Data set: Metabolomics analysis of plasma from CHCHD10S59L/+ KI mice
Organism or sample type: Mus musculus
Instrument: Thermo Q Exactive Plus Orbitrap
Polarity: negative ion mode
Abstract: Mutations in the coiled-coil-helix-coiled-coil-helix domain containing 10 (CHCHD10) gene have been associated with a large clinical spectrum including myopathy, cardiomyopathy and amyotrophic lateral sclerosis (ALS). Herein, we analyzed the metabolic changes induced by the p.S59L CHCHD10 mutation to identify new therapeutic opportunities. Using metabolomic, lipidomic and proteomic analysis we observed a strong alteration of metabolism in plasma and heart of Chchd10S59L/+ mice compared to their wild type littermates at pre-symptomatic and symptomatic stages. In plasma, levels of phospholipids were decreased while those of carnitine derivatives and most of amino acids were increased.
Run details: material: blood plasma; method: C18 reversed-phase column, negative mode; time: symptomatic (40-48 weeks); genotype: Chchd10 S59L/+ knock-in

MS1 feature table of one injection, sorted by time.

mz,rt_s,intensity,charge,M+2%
424.784,1,4.6e5,-,-
484.790,1,2.8e5,-,-
176.857,1,1.9e5,-,-
264.874,1,1.7e5,-,-
410.790,1,1.4e5,-,-
408.789,1,8.4e5,-,-
335.862,1,7.0e5,-,-
554.720,1,6.1e5,-,-
298.836,1,5.5e5,-,-
262.859,1,4.7e5,-,-
306.869,1,4.2e5,-,-
498.785,1,4.0e5,-,-
349.868,1,3.6e5,-,-
386.842,1,2.6e5,-,-
280.869,1,2.4e5,-,-
480.795,1,1.9e5,-,-
421.798,1,1.9e5,-,-
481.793,1,1.6e5,-,-
252.830,1,1.4e5,-,-
321.873,2,4.9e5,-,-
324.835,2,1.4e5,-,-
146.923,4,1.5e5,-,-
160.841,8,5.8e5,-,-
162.838,8,5.8e5,-,-
164.835,9,1.9e5,-,-
134.874,9,1.5e5,-,-
119.034,9,3.5e5,-,-
136.871,12,1.7e5,-,-
146.923,14,1.6e5,-,-
172.829,14,2.3e5,-,-
118.926,14,2.4e5,-,-
170.833,16,4.1e5,-,-
168.836,17,2.7e5,-,-
290.854,18,2.8e5,-,-
173.925,20,5.7e5,-,-
159.893,20,3.2e5,-,-
163.897,20,1.7e5,-,-
160.892,22,3.8e5,-,-
135.894,22,1.8e5,-,-
136.891,22,3.9e5,-,-
119.034,22,3.8e5,-,-
118.932,22,3.2e5,-,-
117.924,22,1.5e5,-,-
257.857,23,3.0e5,-,-
156.894,24,2.9e5,-,-
218.854,27,3.0e5,-,-
190.888,27,1.5e5,-,-
146.923,28,2.6e5,-,-
116.940,28,2.4e5,-,-
199.851,28,1.8e5,-,-
158.892,28,1.9e5,-,-
216.853,28,4.5e5,-,-
217.861,28,3.7e5,-,-
100.925,28,2.7e5,-,-
306.860,28,1.8e5,-,-
208.935,29,2.3e5,-,-
191.846,29,2.0e5,-,-
348.860,29,2.7e5,1,-
285.909,30,3.4e5,-,-
161.893,30,2.0e5,-,-
259.872,30,1.4e5,-,-
92.928,31,3.3e5,-,-
200.858,31,2.2e5,-,-
189.850,31,5.0e5,-,-
162.893,31,4.9e5,-,-
145.923,31,3.0e5,-,-
257.914,31,2.5e5,-,-
194.924,31,2.3e5,-,-
187.850,31,1.8e5,1,-
209.935,31,1.6e5,-,-
146.923,31,2.9e5,-,-
119.034,31,3.7e5,-,-
241.883,32,2.3e5,-,-
259.856,32,4.7e5,-,-
205.936,32,5.2e5,-,-
104.927,32,2.6e5,-,-
251.822,33,2.5e5,-,-
315.864,33,2.1e5,-,-
233.931,33,7.2e5,-,-
395.781,33,2.0e5,-,-
164.895,34,2.3e5,-,-
333.782,34,1.4e5,-,-
233.947,34,2.9e5,-,-
68.994,35,6.1e5,-,-
100.925,35,2.4e5,-,-
305.969,35,1.4e5,-,-
239.903,36,8.3e5,-,-
146.923,36,2.5e5,-,-
413.792,36,1.9e5,-,-
278.854,36,7.9e5,-,-
324.859,36,5.9e5,-,-
262.851,36,5.3e5,-,-
117.918,36,5.1e5,-,-
311.852,36,4.3e5,-,-
287.776,36,3.2e5,-,-
356.831,36,3.0e5,-,-
342.825,37,3.2e5,-,-
205.861,37,2.4e5,-,-
469.782,37,2.2e5,-,-
117.924,37,1.7e5,-,-
467.712,37,1.7e5,1,-
311.834,37,2.5e5,-,-
173.870,37,1.8e5,-,-
161.925,37,1.6e5,-,-
233.856,37,3.8e5,-,-
203.845,37,2.1e5,-,-
381.787,38,2.5e5,-,-
350.859,38,5.0e5,-,-
500.785,38,3.1e5,-,-
376.784,38,2.1e5,-,-
379.779,38,1.6e5,-,-
224.861,38,1.9e5,-,-
353.856,39,3.3e5,-,-
237.930,39,2.0e5,-,-
441.787,39,1.8e5,-,-
163.941,39,6.3e5,-,-
246.887,39,2.2e5,-,-
291.884,39,1.6e5,-,-
275.906,39,6.8e5,1,14
236.930,39,4.4e5,-,-
227.894,39,3.9e5,-,-
230.909,39,2.5e5,1,19
130.983,39,2.4e5,1,-
142.928,39,1.5e5,-,-
197.902,39,7.6e5,-,-
179.936,39,6.9e5,-,-
217.865,39,6.4e5,-,-
157.862,39,3.1e5,-,-
199.899,39,2.1e5,-,-
377.844,39,1.9e5,-,-
343.894,39,1.9e5,-,-
312.837,39,1.8e5,-,-
329.839,40,8.4e5,1,-
420.842,40,8.0e5,1,-
192.928,40,5.9e5,-,-
397.826,40,4.6e5,-,-
206.972,40,4.5e5,-,-
256.847,40,4.3e5,-,-
132.867,40,2.9e5,-,-
369.831,40,2.1e5,-,-
392.847,40,2.1e5,-,-
446.767,40,2.1e5,-,-
275.919,40,2.0e5,-,-
445.832,40,2.0e5,-,-
514.754,40,1.8e5,-,-
411.882,40,1.7e5,-,-
150.982,40,1.6e5,-,-
102.956,40,8.2e5,-,-
226.966,40,7.3e5,1,16
488.829,40,5.8e5,1,-
328.904,40,5.5e5,-,-
294.954,40,5.3e5,1,-
157.011,40,3.8e5,-,-
556.817,40,3.3e5,-,-
252.904,40,3.0e5,-,-
624.804,40,2.8e5,-,-
465.814,40,2.7e5,-,-
260.917,40,2.6e5,-,-
303.914,40,2.5e5,-,-
242.944,40,2.3e5,-,-
378.919,40,1.9e5,-,-
330.900,40,1.9e5,-,-
692.792,40,1.8e5,-,-
185.915,40,1.7e5,-,-
326.904,40,1.5e5,-,-
310.931,40,1.4e5,-,-
507.876,40,8.7e5,-,-
362.941,40,8.7e5,1,-
410.861,40,8.4e5,1,-
396.892,40,8.0e5,-,-
297.901,40,6.6e5,-,-
274.886,40,5.2e5,-,-
306.920,40,5.0e5,-,-
320.891,40,4.3e5,-,-
374.907,40,4.2e5,-,-
238.932,40,4.1e5,-,-
398.887,40,3.5e5,-,-
464.879,40,3.3e5,-,-
343.906,40,3.1e5,-,-
532.867,40,3.0e5,-,-
394.891,40,2.7e5,-,-
104.953,40,2.4e5,-,-
711.839,40,2.2e5,-,-
388.879,40,1.9e5,-,-
498.917,40,1.8e5,-,-
531.756,40,1.8e5,-,-
240.929,40,1.6e5,-,-
206.897,40,1.6e5,-,-
334.912,40,1.4e5,-,-
393.894,40,1.4e5,-,-
478.848,40,6.9e5,1,-
569.851,40,6.3e5,1,-
546.836,40,4.7e5,1,-
637.839,40,4.3e5,-,-
614.823,40,4.0e5,-,-
442.895,40,3.8e5,-,-
578.870,40,3.5e5,-,-
575.864,40,3.2e5,-,-
682.811,40,3.2e5,-,-
510.882,40,3.1e5,-,-
430.929,40,2.6e5,-,-
600.854,40,2.5e5,-,-
705.826,40,2.4e5,-,-
646.857,40,2.2e5,-,-
818.786,40,2.2e5,-,-
668.842,40,1.8e5,-,-
308.917,40,1.8e5,-,-
779.826,40,1.7e5,-,-
133.923,40,1.7e5,-,-
566.904,40,1.7e5,-,-
360.975,40,1.6e5,-,-
363.893,40,1.5e5,-,-
634.892,40,1.4e5,-,-
643.852,41,3.6e5,-,-
112.997,41,3.3e5,-,-
417.049,41,2.9e5,-,-
750.799,41,2.1e5,-,-
281.074,41,1.9e5,-,-
805.824,41,1.6e5,-,-
752.351,41,1.6e5,-,-
485.036,41,3.5e5,-,-
854.331,41,2.2e5,-,-
703.843,41,2.1e5,-,-
824.974,41,1.9e5,-,-
737.837,41,1.5e5,-,-
786.344,41,1.5e5,2,-
621.011,41,3.4e5,1,-
820.338,41,2.4e5,-,-
349.061,42,2.9e5,-,-
774.924,42,2.0e5,-,-
771.831,42,1.9e5,-,-
553.024,42,3.3e5,-,-
708.900,43,4.5e5,1,-
852.861,43,3.3e5,-,-
842.911,43,1.9e5,-,-
776.888,43,3.5e5,-,-
113.016,43,2.8e5,-,-
445.054,43,1.6e5,-,-
862.354,43,1.5e5,-,-
573.928,43,1.4e5,-,-
759.870,44,6.8e5,-,-
767.856,44,7.3e5,-,-
794.365,44,2.0e5,-,-
828.359,44,1.6e5,-,-
775.842,44,3.5e5,-,-
648.900,44,2.2e5,-,-
358.025,44,1.7e5,-,-
700.369,44,1.4e5,-,-
640.913,45,7.0e5,-,-
794.866,45,5.0e5,-,-
591.906,45,2.2e5,-,-
844.876,45,1.8e5,-,-
784.874,45,4.4e5,-,-
843.332,45,3.7e5,-,-
726.377,45,2.5e5,-,-
836.346,45,2.3e5,-,-
571.924,45,1.8e5,-,-
631.382,45,1.7e5,-,-
716.887,45,5.1e5,-,-
665.375,45,3.7e5,2,-
333.926,45,3.7e5,-,-
682.893,45,2.9e5,-,-
862.854,45,2.8e5,-,-
816.823,45,4.2e5,1,-
84.989,45,3.9e5,-,-
688.999,45,3.5e5,-,-
756.987,45,3.4e5,-,-
707.356,45,2.8e5,2,-
554.858,45,2.6e5,-,-
869.338,46,7.0e5,2,-
630.880,46,6.9e5,-,-
824.810,46,5.9e5,-,-
827.858,46,5.2e5,-,-
775.343,46,5.0e5,-,-
818.868,46,4.8e5,-,-
748.835,46,3.3e5,-,-
623.394,46,2.5e5,-,-
785.376,46,2.3e5,-,-
733.363,46,8.5e5,2,-
699.369,46,6.1e5,2,-
657.388,46,6.1e5,-,-
164.998,46,5.5e5,-,-
334.920,46,4.8e5,-,-
850.816,46,4.0e5,1,-
196.946,46,3.4e5,-,-
714.841,46,2.8e5,-,-
503.937,46,2.5e5,-,-
673.361,46,2.4e5,-,-
486.870,46,2.3e5,-,-
561.988,46,1.4e5,-,-
809.337,46,5.2e5,-,-
741.349,46,5.1e5,-,-
750.880,46,4.7e5,-,-
348.896,46,4.2e5,-,-
782.829,46,4.0e5,-,-
266.933,46,2.2e5,-,-
416.884,46,5.8e5,-,-
377.067,46,4.2e5,-,-
513.042,46,3.3e5,-,-
690.834,46,2.4e5,-,-
717.005,46,2.3e5,-,-
97.011,47,7.0e5,-,-
236.065,47,3.8e5,-,-
753.901,47,2.9e5,-,-
581.030,47,2.8e5,-,-
649.018,47,2.6e5,-,-
410.066,47,2.5e5,-,-
696.391,47,2.3e5,-,-
478.054,47,2.3e5,-,-
595.922,47,2.2e5,-,-
494.000,47,2.2e5,-,-
682.016,47,2.1e5,-,-
638.866,47,1.6e5,-,-
573.929,47,1.5e5,-,-
579.948,47,8.7e5,-,-
443.973,47,7.8e5,-,-
511.960,47,7.5e5,-,-
222.049,47,6.8e5,-,-
563.954,47,6.4e5,-,-
647.937,47,6.2e5,-,-
549.938,47,5.8e5,-,-
617.924,47,5.3e5,-,-
685.913,47,5.1e5,-,-
413.962,47,4.3e5,-,-
309.080,47,4.2e5,-,-
481.950,47,4.0e5,-,-
715.925,47,3.8e5,-,-
798.372,47,2.9e5,-,-
772.365,47,2.9e5,-,-
730.385,47,2.9e5,-,-
767.915,47,2.6e5,-,-
345.975,47,2.6e5,-,-
614.029,47,2.5e5,-,-
290.038,47,2.3e5,-,-
773.380,47,2.2e5,-,-
145.097,47,2.2e5,-,-
546.040,47,2.2e5,-,-
840.354,47,2.2e5,-,-
358.025,47,2.2e5,-,-
426.013,47,1.9e5,-,-
738.372,47,1.9e5,-,-
835.903,47,1.7e5,-,-
113.925,47,1.5e5,-,-
803.883,47,8.4e5,-,-
547.907,47,7.1e5,-,-
824.938,47,6.8e5,-,-
568.961,47,6.4e5,-,-
683.882,47,6.4e5,-,-
636.949,47,6.0e5,-,-
132.922,47,5.9e5,-,-
240.010,47,5.6e5,-,-
699.928,47,4.4e5,-,-
495.966,47,4.1e5,-,-
772.923,47,4.0e5,-,-
445.055,47,3.9e5,-,-
840.911,47,3.5e5,-,-
819.857,47,2.9e5,-,-
292.003,47,2.8e5,-,-
764.379,47,2.6e5,-,-
470.984,47,2.0e5,-,-
663.910,47,2.0e5,-,-
144.922,47,1.9e5,-,-
307.103,47,1.7e5,-,-
328.986,47,1.5e5,-,-
199.033,47,7.2e5,-,-
704.937,47,6.9e5,-,-
427.978,47,4.4e5,-,-
432.986,47,4.4e5,-,-
192.998,47,4.0e5,-,-
359.991,47,3.9e5,-,-
835.960,47,3.0e5,-,-
335.009,47,2.4e5,-,-
245.076,47,1.4e5,-,-
593.964,48,5.7e5,-,-
615.894,48,5.4e5,-,-
500.974,48,5.2e5,-,-
767.972,48,4.9e5,-,-
631.941,48,4.8e5,-,-
661.952,48,4.6e5,-,-
449.088,48,4.5e5,-,-
364.998,48,3.4e5,-,-
168.077,48,2.8e5,-,-
653.051,48,2.7e5,-,-
402.996,48,2.3e5,-,-
721.040,48,2.3e5,-,-
789.026,48,2.3e5,-,-
354.090,48,2.0e5,-,-
814.905,48,2.0e5,-,-
797.926,48,1.7e5,-,-
408.062,48,1.7e5,-,-
522.982,48,1.4e5,-,-
631.997,48,8.2e5,-,-
564.009,48,8.0e5,1,-
496.022,48,7.8e5,-,-
411.932,48,5.9e5,-,-
479.919,48,5.9e5,-,-
699.985,48,5.8e5,-,-
79.956,48,5.7e5,-,-
343.944,48,4.4e5,-,-
381.101,48,4.0e5,-,-
